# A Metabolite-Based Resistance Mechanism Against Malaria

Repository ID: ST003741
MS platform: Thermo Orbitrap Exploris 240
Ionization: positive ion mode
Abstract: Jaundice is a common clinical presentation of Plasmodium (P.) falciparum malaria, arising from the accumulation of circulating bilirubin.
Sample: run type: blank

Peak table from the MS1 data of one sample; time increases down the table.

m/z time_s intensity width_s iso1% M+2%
496.384 156 1.0e4 13 - -
75.055 157 1.5e4 91 - -
300.228 157 1.2e4 72 - -
125.986 157 1.1e4 11 - -
159.157 158 2.0e4 20 - -
161.133 158 1.6e4 16 - -
177.112 158 1.0e4 20 - -
162.129 159 7.3e4 15 - -
225.159 159 1.3e4 37 - -
85.084 159 1.1e4 12 - -
187.984 159 1.1e4 6 - -
231.084 160 6.5e4 13 - -
546.373 160 1.9e4 123 - -
163.133 160 1.6e4 26 - -
392.373 160 1.4e4 110 - -
332.348 160 1.2e4 95 - -
482.368 160 1.1e4 38 - -
249.206 160 1.1e4 9 - -
176.952 160 9.7e3 14 - -
254.159 161 3.9e4 16 - -
274.142 161 3.6e4 191 - -
268.104 161 1.3e4 35 - -
446.259 161 1.1e4 48 - -
209.102 162 4.1e4 11 - -
288.157 162 2.2e4 222 - -
84.064 162 1.6e4 114 - -
159.117 162 1.5e4 8 - -
274.165 162 1.3e4 183 - -
207.159 162 1.2e4 33 - -
185.128 162 1.2e4 35 - -
342.248 162 1.1e4 14 - -
284.178 162 1.1e4 7 - -
702.535 163 1.4e4 110 - -
234.150 163 1.1e4 6 - -
209.153 163 1.1e4 10 - -
142.097 164 1.8e4 141 - -
832.239 164 1.5e4 63 - -
327.007 164 1.5e4 208 - -
484.384 164 1.4e4 33 - -
344.242 164 1.2e4 10 - -
160.114 165 6.7e4 11 - -
134.114 165 1.9e4 8 - -
348.238 165 1.0e4 13 - -
401.262 166 1.3e4 4 - -
128.082 166 1.2e4 15 - -
430.363 166 1.2e4 8 - -
268.175 166 1.1e4 25 - -
426.269 166 1.1e4 88 - -
328.213 166 1.0e4 9 - -
324.201 166 1.0e4 9 - -
721.505 167 2.8e4 163 - -
142.122 167 1.3e4 23 - -
255.206 167 1.1e4 13 - -
133.105 167 1.2e4 49 - -
296.206 167 1.1e4 37 - -
327.381 167 1.0e4 25 - -
284.150 168 2.8e4 10 - -
344.207 168 1.2e4 57 - -
688.519 169 1.3e4 25 - -
436.399 169 1.1e4 8 - -
255.159 169 1.1e4 40 - -
236.164 169 1.1e4 21 - -
322.222 169 1.0e4 6 - -
382.243 169 9.9e3 4 - -
127.072 170 1.2e4 11 - -
146.117 170 1.1e4 16 - -
672.524 171 1.0e4 23 - -
213.159 171 1.0e4 15 - -
164.126 172 2.1e4 14 - -
477.309 172 1.2e4 65 - -
126.055 172 1.2e4 82 - -
421.335 172 1.1e4 21 - -
184.133 172 1.1e4 34 - -
412.209 172 1.1e4 17 - -
217.191 172 9.9e3 14 - -
480.836 173 1.3e4 35 - -
284.187 173 1.3e4 114 - -
201.159 173 1.1e4 7 - -
222.887 173 1.1e4 9 - -
294.191 174 1.1e4 23 - -
722.508 175 1.8e4 150 - -
120.055 175 1.6e4 19 - -
210.112 175 1.6e4 11 - -
223.217 175 1.2e4 49 - -
183.100 175 1.2e4 101 - -
90.976 175 1.1e4 10 - -
396.358 176 1.3e4 21 - -
496.383 176 1.2e4 35 - -
218.978 176 1.0e4 22 - -
85.076 177 3.2e4 27 - -
304.288 177 1.0e4 17 - -
253.128 177 1.0e4 44 - -
81.045 177 1.0e4 18 - -
338.341 178 3.6e4 207 - -
354.311 178 1.1e4 41 - -
245.190 179 2.0e4 16 - -
206.914 179 1.5e4 57 - -
152.107 179 1.0e4 42 - -
328.213 179 1.0e4 20 - -
206.138 179 1.2e4 16 - -
376.232 179 1.1e4 22 - -
362.217 179 9.8e3 7 - -
204.186 180 1.3e4 7 - -
688.519 180 1.3e4 34 - -
202.186 180 1.3e4 7 - -
246.187 181 6.6e4 17 - -
107.967 181 1.6e4 148 - -
157.133 181 1.2e4 17 - -
401.262 181 1.1e4 16 - -
348.325 181 1.1e4 17 - -
422.347 181 9.7e3 15 - -
210.112 183 1.7e4 9 - -
423.275 183 1.1e4 17 - -
283.274 183 1.0e4 35 - -
344.242 183 1.0e4 29 - -
394.345 184 1.5e4 26 - -
394.316 184 1.3e4 16 - -
326.217 184 1.1e4 21 - -
284.961 184 1.1e4 27 - -
282.279 185 2.5e4 249 - -
332.318 185 2.4e4 71 - -
202.174 185 1.3e4 13 - -
173.128 185 1.2e4 39 - -
269.258 185 1.2e4 48 - -
125.986 185 1.2e4 6 - -
161.969 185 1.1e4 87 - -
101.059 187 1.1e4 26 - -
255.159 187 1.0e4 16 - -
210.112 188 1.6e4 5 - -
176.952 188 1.3e4 19 - -
832.239 188 1.2e4 60 - -
144.138 188 9.9e3 11 - -
233.913 189 1.3e4 118 - -
601.470 189 1.3e4 150 - -
393.297 189 1.1e4 20 - -
223.217 189 1.0e4 16 - -
251.248 189 1.0e4 17 - -
109.101 190 1.4e4 212 - -
360.237 190 1.3e4 113 - -
249.206 190 1.1e4 22 - -
255.195 190 1.1e4 51 - -
314.268 190 1.1e4 23 - -
297.242 190 1.0e4 25 - -
252.188 190 1.5e4 401 - -
484.384 190 1.2e4 16 - -
261.148 190 1.0e4 12 - -
430.363 191 1.0e4 10 - -
210.112 192 1.6e4 6 - -
416.373 192 1.3e4 79 - -
396.358 192 1.2e4 4 - -
128.107 192 1.1e4 29 - -
342.247 192 1.0e4 11 - -
286.958 193 1.1e4 15 - -
218.978 193 1.1e4 10 - -
300.228 193 9.9e3 13 - -
502.849 194 1.1e4 25 - -
142.122 195 1.2e4 19 - -
425.287 195 1.2e4 121 - -
568.386 195 1.2e4 30 - -
79.990 195 1.0e4 18 - -
617.179 196 1.2e4 94 - -
163.133 197 1.2e4 111 - -
224.128 197 1.1e4 30 - -
180.138 197 1.1e4 18 - -
334.222 198 1.2e4 63 - -
304.289 198 1.1e4 8 - -
210.111 199 1.7e4 18 - -
398.274 199 1.2e4 17 - -
482.368 199 1.0e4 19 - -
453.324 200 1.2e4 93 - -
176.952 200 1.2e4 10 - -
81.045 200 1.1e4 12 - -
85.084 200 1.0e4 18 - -
123.080 200 9.9e3 7 - -
135.080 201 9.9e3 24 - -
91.006 202 1.0e4 12 - -
157.133 203 1.2e4 45 - -
229.272 203 1.1e4 63 - -
201.159 203 1.1e4 23 - -
229.191 203 1.1e4 8 - -
255.206 203 1.0e4 31 - -
282.191 203 1.0e4 24 - -
113.071 204 1.4e4 44 - -
286.237 204 1.0e4 8 - -
342.212 204 1.0e4 22 - -
260.126 205 1.8e4 195 - -
237.232 205 1.1e4 19 - -
327.381 206 1.2e4 24 - -
291.252 206 1.2e4 66 - -
223.216 207 1.1e4 59 - -
268.104 207 9.8e3 21 - -
273.253 208 1.1e4 51 - -
382.243 208 1.1e4 58 - -
171.112 208 1.0e4 6 - -
183.112 208 1.0e4 6 - -
146.117 208 9.9e3 13 - -
330.227 209 1.2e4 86 - -
258.170 209 1.2e4 7 - -
348.237 209 1.1e4 6 - -
423.274 209 1.1e4 7 - -
354.284 209 9.8e3 8 - -
354.311 210 1.0e4 8 - -
218.978 211 1.2e4 16 - -
96.922 211 1.2e4 42 - -
187.057 212 1.4e4 11 - -
422.347 212 1.1e4 24 - -
348.325 212 1.1e4 20 - -
80.948 213 1.6e4 154 - -
77.042 213 1.0e4 27 - -
274.146 213 1.0e4 20 - -
217.191 214 1.2e4 21 - -
207.159 215 1.2e4 32 - -
480.835 215 1.1e4 7 - -
272.185 215 1.1e4 68 - -
284.178 215 1.0e4 16 - -
392.264 216 1.1e4 38 - -
385.298 217 1.4e4 327 - -
466.373 217 1.1e4 30 - -
195.138 217 1.0e4 32 - -
81.045 217 1.0e4 15 - -
524.862 218 1.3e4 31 - -
542.425 218 9.7e3 13 - -
300.228 220 1.1e4 19 - -
235.910 220 1.1e4 7 - -
101.059 220 1.0e4 42 - -
314.268 220 9.8e3 23 - -
210.112 221 1.3e4 8 - -
269.258 221 1.3e4 63 - -
345.133 221 1.1e4 89 - -
206.138 221 1.1e4 31 - -
103.131 221 1.0e4 15 - -
183.099 221 9.7e3 23 - -
294.191 222 9.6e3 10 - -
327.381 223 1.2e4 21 - -
130.097 223 1.0e4 18 - -
255.206 224 1.1e4 9 - -
268.175 225 1.4e4 93 - -
137.046 226 1.2e4 66 - -
237.232 226 1.1e4 21 - -
192.976 226 1.0e4 24 - -
366.248 226 1.0e4 19 - -
176.952 227 1.3e4 12 - -
299.182 227 1.3e4 48 - -
585.476 227 1.2e4 56 - -
404.263 227 1.2e4 22 - -
318.227 227 1.1e4 69 - -
332.317 228 2.5e4 77 - -
209.201 228 1.5e4 242 - -
77.042 228 1.1e4 53 - -
128.107 228 1.1e4 7 - -
344.207 228 1.0e4 30 - -
244.227 228 9.9e3 12 - -
210.110 229 1.1e4 23 - -
482.368 229 1.0e4 15 - -
370.295 229 1.0e4 16 - -
709.496 229 9.7e3 14 - -
152.107 229 9.6e3 23 - -
521.335 230 1.1e4 23 - -
255.159 230 1.1e4 15 - -
311.209 231 1.2e4 48 - -
393.297 231 1.1e4 36 - -
688.519 231 1.0e4 22 - -
281.195 232 1.5e4 267 - -
354.311 232 1.1e4 16 - -
179.063 232 1.0e4 20 - -
348.238 232 9.9e3 12 - -
99.091 233 1.4e4 85 - -
199.156 234 2.3e4 23 - -
142.122 234 1.3e4 126 - -
125.096 234 1.2e4 6 - -
224.128 234 1.2e4 45 - -
485.358 235 1.9e4 29 - -
502.849 235 1.4e4 38 - -
282.221 236 1.9e4 253 - -
215.983 236 1.5e4 195 - -
477.309 236 1.3e4 99 - -
453.325 236 1.2e4 6 - -
79.990 236 1.2e4 22 - -
221.169 237 5.3e4 25 - -
74.097 237 2.6e4 6 - -
133.105 237 1.2e4 41 - -
237.159 238 2.0e4 27 - -
71.060 238 1.4e4 18 - -
248.143 238 1.3e4 95 - -
364.305 238 1.1e4 6 - -
243.684 239 3.5e4 24 - -
229.272 239 1.2e4 54 - -
102.055 239 1.1e4 42 - -
568.386 239 1.0e4 8 - -
360.201 240 2.0e4 25 - -
484.383 240 1.2e4 76 - -
79.021 240 1.2e4 5 - -
103.131 240 1.1e4 38 - -
448.363 240 1.0e4 11 - -
398.274 241 1.3e4 89 - -
343.295 241 1.1e4 11 - -
255.195 241 9.9e3 18 - -
273.131 241 9.7e3 19 - -
342.248 242 1.1e4 69 - -
294.191 242 1.0e4 26 - -
192.102 243 1.3e4 31 - -
422.347 243 1.1e4 47 - -
187.984 243 1.1e4 32 - -
145.954 243 9.9e3 23 - -
221.671 244 1.5e4 19 - -
296.206 245 1.2e4 66 - -
326.217 245 1.1e4 19 - -
176.952 246 1.0e4 35 - -
484.347 246 1.0e4 19 - -
186.148 247 1.3e4 155 - -
284.178 247 1.1e4 37 - -
393.297 247 1.0e4 8 - -
327.381 247 9.7e3 13 - -
160.133 248 1.3e4 18 - -
180.138 248 1.1e4 38 - -
273.253 249 1.1e4 18 - -
211.169 249 1.1e4 10 - -
426.269 250 1.2e4 86 - -
652.410 250 1.1e4 41 - -
135.080 250 1.0e4 19 - -
291.252 251 1.0e4 21 - -
446.259 251 1.0e4 42 - -
202.973 252 2.5e4 11 - -
300.228 252 1.1e4 38 - -
210.112 253 1.6e4 30 - -
123.940 253 1.4e4 14 - -
201.975 254 3.8e4 10 - -
127.072 254 2.5e4 15 - -
107.967 254 2.0e4 11 - -
248.143 254 1.2e4 41 - -
272.185 254 1.2e4 30 - -
496.383 254 1.1e4 53 - -
125.986 254 1.0e4 18 - -
283.274 254 9.9e3 72 - -
203.971 255 1.4e4 11 - -
348.325 255 1.0e4 16 - -
500.378 256 1.5e4 196 - -
81.045 256 1.3e4 23 - -
218.978 256 1.3e4 25 - -
279.180 256 1.2e4 14 - -
74.071 256 1.1e4 10 - -
312.253 256 1.0e4 9 - -
181.170 257 1.5e4 420 - -
255.206 257 1.1e4 34 - -
253.128 258 1.3e4 43 - -
80.948 258 1.1e4 24 - -
318.227 258 1.0e4 12 - -
568.387 259 1.1e4 12 - -
332.347 259 1.0e4 14 - -
210.112 260 1.7e4 22 - -
273.130 260 1.0e4 6 - -
392.373 261 1.1e4 12 - -
672.524 261 1.0e4 22 - -
188.957 262 1.5e4 110 - -
399.250 262 1.1e4 28 - -
197.128 262 1.1e4 8 - -
174.127 262 1.0e4 9 - -
126.055 263 1.1e4 19 - -
290.196 263 1.0e4 17 - -
96.922 263 1.3e4 42 - -
133.105 264 1.2e4 14 - -
393.297 264 1.0e4 13 - -
286.958 264 1.0e4 10 - -
255.195 264 9.7e3 29 - -
169.097 265 1.0e4 11 - -
480.836 266 1.2e4 10 - -
236.164 266 1.1e4 55 - -
524.862 266 1.1e4 24 - -
99.091 267 9.7e3 7 - -
686.200 269 1.7e4 167 - -
446.259 269 1.3e4 46 - -
144.138 269 1.2e4 11 - -
146.154 269 1.0e4 8 - -
141.113 270 1.0e4 19 - -
215.175 270 1.0e4 9 - -
300.228 271 1.3e4 19 - -
348.237 271 1.0e4 19 - -
152.107 272 1.2e4 53 - -
221.114 272 1.2e4 11 - -
601.471 272 1.1e4 6 - -
269.211 272 9.9e3 9 - -
321.226 272 9.9e3 6 - -
258.170 273 1.5e4 60 - -
334.911 273 1.0e4 17 - -
111.519 274 3.6e4 183 - -
394.344 274 1.2e4 6 - -
277.201 275 2.7e4 289 - -
299.182 275 1.5e4 42 - -
327.201 275 1.2e4 53 - -
223.217 275 1.2e4 13 - -
272.185 275 1.1e4 7 - -
60.055 275 1.1e4 22 - -
496.384 275 1.1e4 13 - -
290.196 275 1.1e4 5 - -
275.110 275 1.8e4 90 - -
447.342 275 1.7e4 189 - -
134.098 275 1.7e4 17 - -
312.253 275 1.0e4 9 - -
217.191 275 1.0e4 18 - -
146.117 276 4.8e4 20 - -
